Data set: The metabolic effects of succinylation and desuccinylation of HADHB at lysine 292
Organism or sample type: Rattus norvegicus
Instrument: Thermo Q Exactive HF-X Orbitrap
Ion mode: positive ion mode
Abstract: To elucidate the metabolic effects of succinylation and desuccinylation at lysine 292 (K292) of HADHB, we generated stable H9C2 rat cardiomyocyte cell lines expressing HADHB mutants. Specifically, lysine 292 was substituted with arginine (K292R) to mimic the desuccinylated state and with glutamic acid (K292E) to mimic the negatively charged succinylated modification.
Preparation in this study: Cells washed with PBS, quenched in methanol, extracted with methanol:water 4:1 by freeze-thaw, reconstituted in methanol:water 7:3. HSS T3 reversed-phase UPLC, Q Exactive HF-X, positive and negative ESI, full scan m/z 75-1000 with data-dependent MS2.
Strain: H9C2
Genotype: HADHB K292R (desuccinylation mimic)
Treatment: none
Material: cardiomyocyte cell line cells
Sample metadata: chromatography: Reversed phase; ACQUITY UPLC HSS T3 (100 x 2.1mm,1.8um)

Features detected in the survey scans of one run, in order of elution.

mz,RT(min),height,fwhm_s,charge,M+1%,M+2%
744.580,8.48,7.0e6,6,1,45,16
749.543,8.48,4.4e6,4,1,51,-
642.516,8.48,2.2e6,8,1,36,10
663.452,8.48,9.7e5,11,-,-,-
728.593,8.49,5.4e5,5,-,-,-
721.487,8.50,3.2e6,7,1,40,19
707.527,8.53,7.7e5,6,-,-,-
97.076,8.56,4.2e6,69,-,-,-
932.720,8.56,1.4e6,11,1,50,15
656.527,8.58,8.1e6,7,1,42,10
661.485,8.58,7.1e6,10,1,39,7
677.457,8.58,2.2e6,8,1,39,16
684.564,8.59,5.8e5,7,1,36,-
140.082,8.68,8.7e6,3,-,-,-
123.080,8.68,6.3e6,5,-,-,-
391.284,8.68,6.2e6,3,-,-,-
113.071,8.68,6.2e6,3,-,-,-
149.024,8.68,5.2e6,3,-,-,-
125.084,8.68,4.3e6,4,-,-,-
83.061,8.68,4.1e6,3,-,-,-
163.098,8.68,3.8e6,3,-,-,-
150.103,8.68,3.8e6,3,-,-,-
112.051,8.68,3.3e6,4,-,-,-
112.087,8.68,1.8e6,8,1,7,-
122.072,8.68,1.6e6,3,-,-,-
88.076,8.68,1.5e6,3,-,-,-
99.092,8.68,1.3e6,15,-,-,-
181.109,8.68,1.2e6,4,-,-,-
95.061,8.68,1.2e6,3,-,-,-
114.067,8.68,1.2e6,3,-,-,-
165.114,8.68,9.9e5,3,-,-,-
335.280,8.68,7.3e5,5,-,-,-
154.097,8.68,6.3e5,3,-,-,-
202.109,8.68,6.2e5,3,-,-,-
137.082,8.68,6.1e5,3,-,-,-
89.072,8.68,5.6e5,3,-,-,-
893.655,8.73,7.5e6,2,-,-,-
401.287,8.73,5.8e6,2,-,-,-
738.548,8.73,4.7e6,4,-,-,-
101.072,8.73,4.2e6,5,-,-,-
793.561,8.73,3.4e6,6,-,-,-
111.092,8.73,3.0e6,8,-,-,-
888.700,8.73,2.8e6,2,-,-,-
85.077,8.73,2.5e6,6,-,-,-
99.092,8.73,1.8e6,2,-,-,-
87.092,8.73,1.7e6,8,-,-,-
357.260,8.74,8.8e6,4,-,-,-
730.534,8.74,7.4e6,5,1,44,-
774.533,8.74,7.2e6,6,1,50,-
429.241,8.74,5.9e6,4,-,-,-
144.982,8.74,5.7e6,10,-,-,-
156.042,8.74,5.3e6,5,-,-,-
835.602,8.74,4.3e6,3,-,-,-
239.978,8.74,3.9e6,3,-,-,-
79.990,8.74,3.9e6,2,-,-,-
704.525,8.74,3.7e6,6,-,-,-
689.561,8.74,3.7e6,6,-,-,-
196.951,8.74,3.5e6,3,-,-,-
729.586,8.74,3.4e6,5,-,-,-
116.082,8.74,2.8e6,2,-,-,-
146.980,8.74,2.3e6,8,-,-,-
136.940,8.74,2.1e6,5,-,-,-
84.508,8.74,2.1e6,6,-,-,-
130.159,8.74,1.4e6,15,-,-,-
102.533,8.75,7.5e6,3,-,-,-
184.073,8.75,7.4e6,6,-,-,-
313.236,8.75,7.2e6,4,-,-,-
157.974,8.75,7.2e6,4,-,-,-
241.050,8.75,5.7e6,3,-,-,-
205.017,8.75,5.5e6,3,-,-,-
114.558,8.75,4.7e6,3,-,-,-
206.078,8.75,4.4e6,3,-,-,-
185.022,8.75,4.1e6,4,-,-,-
663.453,8.75,4.1e6,2,-,-,-
143.981,8.75,3.9e6,4,-,-,-
158.973,8.75,3.8e6,3,-,-,-
195.031,8.75,3.7e6,5,-,-,-
370.963,8.75,3.5e6,3,-,-,-
417.341,8.75,3.4e6,3,-,-,-
308.091,8.75,2.0e6,9,-,-,-
81.393,8.75,1.9e6,6,-,-,-
438.299,8.75,1.7e6,5,-,-,-
180.045,8.77,8.5e6,4,-,-,-
391.780,8.77,8.1e6,4,2,66,-
478.328,8.77,8.1e6,4,1,32,-
198.017,8.77,7.6e6,5,-,-,-
393.738,8.77,7.2e6,4,2,30,-
140.986,8.77,7.2e6,3,-,-,-
776.555,8.77,7.1e6,5,1,39,-
118.047,8.77,6.5e6,8,-,-,-
121.024,8.77,6.5e6,4,-,-,-
242.284,8.77,6.5e6,5,-,-,-
720.547,8.77,5.9e6,6,-,-,-
82.023,8.77,5.7e6,3,-,-,-
718.584,8.77,5.5e6,7,1,41,-
398.762,8.77,5.5e6,2,2,80,-
745.559,8.77,5.4e6,5,-,-,-
372.964,8.77,4.9e6,3,-,-,-
792.548,8.77,4.9e6,5,-,-,-
772.588,8.77,4.8e6,5,1,63,-
385.753,8.77,4.8e6,2,-,-,-
110.029,8.77,4.7e6,11,-,-,-
100.511,8.77,4.7e6,4,-,-,-
722.508,8.77,4.6e6,5,-,-,-
115.965,8.77,4.4e6,5,-,-,-
352.307,8.77,4.3e6,14,-,-,-
778.570,8.77,4.2e6,5,-,-,-
103.032,8.77,4.1e6,3,-,-,-
154.978,8.77,4.0e6,4,-,-,-
502.294,8.77,3.8e6,5,-,-,-
99.532,8.77,3.7e6,5,-,-,-
338.342,8.77,3.7e6,19,-,-,-
278.971,8.77,3.6e6,13,-,-,-
723.520,8.77,3.5e6,3,-,-,-
445.408,8.77,3.4e6,3,-,-,-
432.762,8.77,3.4e6,5,-,-,-
358.368,8.77,3.3e6,7,-,-,-
98.962,8.77,3.2e6,4,-,-,-
718.531,8.77,3.1e6,7,1,39,-
92.504,8.77,3.1e6,4,-,-,-
504.346,8.77,2.9e6,3,-,-,-
774.607,8.77,2.9e6,5,-,-,-
252.020,8.77,2.9e6,14,-,-,-
746.501,8.77,2.7e6,4,-,-,-
134.530,8.77,2.7e6,3,-,-,-
403.739,8.77,2.6e6,4,-,-,-
78.173,8.77,2.6e6,5,-,-,-
836.617,8.77,2.6e6,6,-,-,-
160.984,8.77,2.6e6,4,-,-,-
721.560,8.77,2.5e6,7,-,-,-
195.021,8.77,2.3e6,5,-,-,-
371.265,8.77,2.2e6,9,-,-,-
103.051,8.77,2.2e6,5,-,-,-
414.781,8.77,2.1e6,4,-,-,-
733.621,8.77,2.0e6,6,-,-,-
433.337,8.77,1.9e6,3,-,-,-
84.511,8.77,1.7e6,6,-,-,-
270.279,8.77,1.7e6,6,-,-,-
78.176,8.77,1.5e6,5,-,-,-
678.509,8.77,1.5e6,5,-,-,-
98.516,8.77,1.2e6,6,-,-,-
270.315,8.78,5.9e6,6,-,-,-
744.555,8.78,5.1e6,5,-,-,-
701.564,8.78,4.8e6,6,-,-,-
420.762,8.78,3.9e6,3,-,-,-
702.551,8.78,3.9e6,5,-,-,-
237.944,8.78,3.8e6,16,-,-,-
150.505,8.78,3.6e6,15,-,-,-
402.735,8.78,3.2e6,5,-,-,-
343.286,8.78,2.6e6,4,-,-,-
284.295,8.78,2.0e6,10,-,-,-
336.282,8.78,1.9e6,17,-,-,-
148.061,8.78,1.8e6,9,-,-,-
700.527,8.78,1.7e6,5,-,-,-
114.519,8.78,1.5e6,7,-,-,-
171.076,8.78,1.2e6,9,-,-,-
84.045,8.79,6.3e6,5,-,-,-
227.126,8.79,3.1e6,16,-,-,-
717.592,8.79,3.1e6,5,-,-,-
93.504,8.79,2.5e6,7,-,-,-
204.995,8.80,7.6e6,14,-,-,-
115.016,8.80,4.5e6,8,-,-,-
149.506,8.80,2.3e6,19,-,-,-
171.518,8.80,1.9e6,8,-,-,-
137.037,8.80,1.6e6,25,-,-,-
160.010,8.80,1.5e6,14,-,-,-
130.492,8.82,7.8e6,36,-,-,-
206.992,8.82,4.1e6,14,-,-,-
348.070,8.82,2.6e6,6,-,-,-
150.005,8.82,2.6e6,25,-,-,-
146.166,8.82,1.9e6,5,-,-,-
108.045,8.82,1.3e6,10,-,-,-
120.081,8.82,1.3e6,7,-,-,-
195.123,8.82,1.1e6,7,-,-,-
369.353,8.83,7.1e6,14,1,34,-
208.991,8.83,2.9e6,13,-,-,-
116.015,8.83,2.9e6,8,-,-,-
94.503,8.83,1.7e6,7,-,-,-
139.146,8.84,2.5e6,27,-,-,-
112.051,8.84,1.1e6,5,-,-,-
112.112,8.84,1.1e6,7,-,-,-
396.332,8.86,2.8e6,14,-,-,-
193.006,8.86,2.4e6,30,-,-,-
120.966,8.86,1.4e6,5,-,-,-
95.061,8.86,1.4e6,14,-,-,-
140.011,8.87,8.5e6,41,-,-,-
165.983,8.87,5.3e6,32,-,-,-
307.510,8.87,3.9e6,14,-,-,-
166.086,8.87,1.5e6,21,-,-,-
216.982,8.87,9.9e5,4,-,-,-
137.530,8.88,4.2e6,29,-,-,-
592.987,8.89,1.4e6,17,-,-,-
173.079,8.89,1.1e6,10,-,-,-
147.031,8.90,4.1e6,26,-,-,-
91.055,8.90,1.1e6,9,-,-,-
357.932,8.92,1.5e6,19,-,-,-
153.077,8.92,1.4e6,8,-,-,-
365.482,8.92,1.3e6,15,-,-,-
151.112,8.92,9.8e5,4,-,-,-
591.981,8.93,8.0e6,24,-,-,-
110.009,8.93,4.0e6,13,-,-,-
188.049,8.93,2.0e6,28,-,-,-
84.058,8.93,1.3e6,10,-,-,-
115.076,8.93,1.2e6,7,-,-,-
835.305,8.94,4.5e6,13,-,-,-
296.926,8.95,6.5e6,25,-,-,-
199.975,8.95,2.6e6,16,-,-,-
793.545,8.98,3.7e6,5,-,-,-
406.748,8.98,1.2e6,5,-,-,-
120.967,8.98,1.2e6,6,-,-,-
364.480,8.99,6.9e6,23,2,29,-
110.029,8.99,6.6e6,18,-,-,-
549.967,8.99,2.1e6,26,-,-,-
197.021,8.99,1.7e6,3,-,-,-
138.495,9.00,7.4e6,21,-,-,-
343.475,9.00,1.5e6,14,-,-,-
128.042,9.00,1.5e6,43,-,-,-
110.005,9.00,1.2e6,10,-,-,-
88.510,9.02,8.2e6,24,-,-,-
110.014,9.02,6.2e6,13,-,-,-
138.997,9.02,1.4e6,5,-,-,-
231.994,9.02,9.0e5,5,-,-,-
277.971,9.03,1.6e6,16,-,-,-
183.010,9.03,1.5e6,13,-,-,-
195.021,9.03,1.0e6,14,-,-,-
101.071,9.03,1.0e6,3,-,-,-
95.061,9.03,9.5e5,7,-,-,-
215.981,9.04,4.3e6,29,-,-,-
119.523,9.04,3.8e6,19,-,-,-
77.999,9.04,2.8e6,41,-,-,-
194.022,9.04,2.1e6,22,-,-,-
98.516,9.04,1.7e6,4,-,-,-
346.918,9.04,1.2e6,15,-,-,-
151.016,9.04,1.1e6,13,-,-,-
90.009,9.05,7.8e6,16,-,-,-
370.962,9.05,3.8e6,24,-,-,-
150.056,9.05,2.6e6,27,-,-,-
241.002,9.05,1.7e6,13,-,-,-
297.926,9.05,1.4e6,7,-,-,-
235.959,9.05,1.3e6,18,-,-,-
145.035,9.07,5.1e6,32,-,-,-
84.058,9.07,1.6e6,14,-,-,-
171.993,9.07,1.6e6,25,-,-,-
99.014,9.08,7.0e6,35,-,-,-
114.526,9.08,3.4e6,28,-,-,-
294.978,9.08,2.1e6,38,-,-,-
186.077,9.08,8.9e5,5,-,-,-
105.520,9.09,4.0e6,28,-,-,-
181.978,9.09,3.1e6,41,-,-,-
329.935,9.09,2.7e6,28,-,-,-
378.957,9.09,2.1e6,11,-,-,-
610.186,9.09,2.0e6,62,-,-,-
109.045,9.09,1.2e6,18,-,-,-
440.087,9.09,1.1e6,18,-,-,-
253.963,9.09,8.3e5,8,-,-,-
174.953,9.10,3.8e6,29,-,-,-
125.530,9.10,2.7e6,40,-,-,-
110.035,9.10,1.4e6,20,-,-,-
263.011,9.10,1.2e6,6,-,-,-
122.025,9.10,1.2e6,17,-,-,-
334.883,9.10,1.1e6,16,-,-,-
199.015,9.10,7.7e5,8,-,-,-
208.070,9.12,2.2e6,29,-,-,-
202.969,9.12,1.2e6,5,-,-,-
121.024,9.12,1.2e6,22,-,-,-
89.004,9.12,1.0e6,12,-,-,-
160.010,9.12,9.6e5,10,-,-,-
88.113,9.12,7.3e5,6,-,-,-
97.515,9.13,7.6e6,27,-,-,-
141.014,9.13,1.2e6,16,-,-,-
348.069,9.13,1.0e6,22,-,-,-
201.986,9.13,1.0e6,7,-,-,-
167.998,9.14,4.6e6,45,-,-,-
155.005,9.14,2.0e6,24,-,-,-
126.535,9.14,1.8e6,24,-,-,-
277.073,9.14,1.6e6,19,-,-,-
343.968,9.14,1.2e6,20,-,-,-
82.023,9.14,1.1e6,11,-,-,-
112.023,9.14,1.1e6,8,-,-,-
129.992,9.14,1.1e6,21,-,-,-
97.029,9.14,9.3e5,10,-,-,-
120.081,9.14,9.1e5,23,-,-,-
187.017,9.15,1.8e6,20,-,-,-
115.087,9.15,1.6e6,35,-,-,-
110.006,9.15,1.5e6,16,-,-,-
160.984,9.15,1.3e6,16,-,-,-
233.960,9.15,1.2e6,11,-,-,-
236.957,9.17,2.6e6,51,-,-,-
202.016,9.17,2.0e6,26,-,-,-
225.031,9.17,1.0e6,17,-,-,-
684.208,9.17,1.0e6,5,-,-,-
116.524,9.18,4.8e6,43,-,-,-
99.011,9.18,1.4e6,12,-,-,-
166.023,9.18,1.3e6,14,-,-,-
215.995,9.18,9.8e5,5,-,-,-
153.041,9.18,9.7e5,8,-,-,-
138.997,9.18,9.5e5,7,-,-,-
238.953,9.18,9.0e5,31,-,-,-
112.076,9.18,7.7e5,4,-,-,-
90.009,9.19,6.2e6,14,-,-,-
210.009,9.19,4.7e6,56,-,-,-
143.040,9.19,2.5e6,32,-,-,-
232.961,9.19,1.6e6,28,-,-,-
281.022,9.19,1.3e6,21,-,-,-
612.182,9.19,1.2e6,11,-,-,-
239.011,9.19,1.1e6,25,-,-,-
167.982,9.19,1.1e6,8,-,-,-
408.918,9.19,8.2e5,14,-,-,-
181.122,9.19,7.2e5,5,-,-,-
218.984,9.20,2.1e6,41,-,-,-
119.025,9.20,2.0e6,29,-,-,-
310.114,9.20,8.8e5,7,-,-,-
332.934,9.22,1.8e6,26,-,-,-
519.136,9.22,1.5e6,14,-,-,-
126.022,9.22,1.3e6,16,-,-,-
520.140,9.22,9.4e5,7,-,-,-
367.892,9.22,7.1e5,18,-,-,-
252.967,9.23,1.2e6,29,-,-,-
106.066,9.23,8.6e5,16,-,-,-
85.085,9.23,8.3e5,14,-,-,-
268.063,9.24,1.0e6,34,-,-,-
150.020,9.24,8.0e5,24,-,-,-
227.060,9.25,3.1e6,33,-,-,-
107.518,9.25,1.4e6,26,-,-,-
201.089,9.25,1.1e6,11,-,-,-
247.965,9.25,1.0e6,22,-,-,-
684.198,9.25,9.8e5,5,-,-,-
186.044,9.27,8.3e5,11,-,-,-
142.026,9.27,8.0e5,29,-,-,-
447.347,9.28,9.5e5,14,-,-,-
172.170,9.28,6.1e5,5,-,-,-
122.964,9.28,5.7e5,6,-,-,-
168.124,9.29,9.2e5,5,-,-,-
138.997,9.29,8.2e5,7,-,-,-
113.960,9.29,5.5e5,10,-,-,-
111.537,9.30,8.8e5,5,-,-,-
101.071,9.30,6.9e5,5,-,-,-
115.522,9.32,2.8e6,25,-,-,-
185.050,9.32,1.8e6,37,-,-,-
253.963,9.32,8.0e5,32,-,-,-
213.015,9.33,6.9e5,9,-,-,-
137.096,9.33,6.7e5,12,-,-,-
143.071,9.33,6.6e5,5,-,-,-
98.981,9.33,6.6e5,25,-,-,-
372.963,9.33,6.3e5,10,-,-,-
183.025,9.34,7.6e5,3,-,-,-
83.063,9.35,1.5e6,5,-,-,-
167.982,9.35,7.5e5,7,-,-,-
149.988,9.35,7.2e5,11,-,-,-
165.994,9.37,3.5e6,28,-,-,-
154.005,9.37,7.7e5,9,-,-,-
153.077,9.37,6.3e5,15,-,-,-
99.056,9.38,8.0e5,10,-,-,-
212.011,9.38,6.7e5,4,-,-,-
401.286,9.39,1.8e6,7,-,-,-
357.261,9.39,1.4e6,17,-,-,-
141.014,9.39,1.1e6,12,-,-,-
612.182,9.39,1.0e6,11,-,-,-
429.089,9.39,8.6e5,5,-,-,-
80.948,9.39,8.4e5,7,-,-,-
281.165,9.39,8.2e5,5,-,-,-
149.031,9.39,7.6e5,6,-,-,-
110.007,9.39,7.5e5,8,-,-,-
133.101,9.39,7.0e5,6,-,-,-
257.021,9.40,7.3e5,8,-,-,-
209.153,9.40,7.3e5,5,-,-,-
224.092,9.40,6.2e5,5,-,-,-
221.011,9.40,6.0e5,6,-,-,-
157.995,9.40,5.7e5,9,-,-,-
85.050,9.42,7.1e5,8,-,-,-
508.004,9.42,6.9e5,14,-,-,-
110.014,9.43,1.5e6,5,-,-,-
127.034,9.43,9.3e5,35,-,-,-
229.144,9.43,8.6e5,8,-,-,-
75.057,9.43,8.3e5,28,-,-,-
297.083,9.43,6.8e5,5,-,-,-
307.083,9.43,6.1e5,8,-,-,-
209.009,9.44,7.6e5,10,-,-,-
163.047,9.44,7.2e5,19,-,-,-
113.071,9.44,6.4e5,18,-,-,-
126.535,9.44,5.7e5,8,-,-,-
239.089,9.44,5.6e5,7,-,-,-
204.087,9.46,7.2e5,9,-,-,-
241.216,9.46,6.9e5,35,-,-,-
186.024,9.47,7.7e5,18,-,-,-
538.163,9.47,7.3e5,32,-,-,-
132.537,9.47,7.2e5,30,-,-,-
229.004,9.48,8.2e5,14,-,-,-
111.056,9.48,6.9e5,13,-,-,-
148.097,9.48,6.3e5,9,-,-,-
226.016,9.48,6.1e5,17,-,-,-
228.196,9.49,9.8e5,20,-,-,-
200.033,9.49,5.7e5,4,-,-,-
114.074,9.49,5.0e5,5,-,-,-
122.025,9.50,7.6e5,5,-,-,-
148.060,9.50,7.0e5,11,-,-,-
102.059,9.50,6.7e5,8,-,-,-
91.028,9.52,7.8e5,14,-,-,-
186.044,9.52,7.1e5,6,-,-,-
106.066,9.52,6.9e5,26,-,-,-
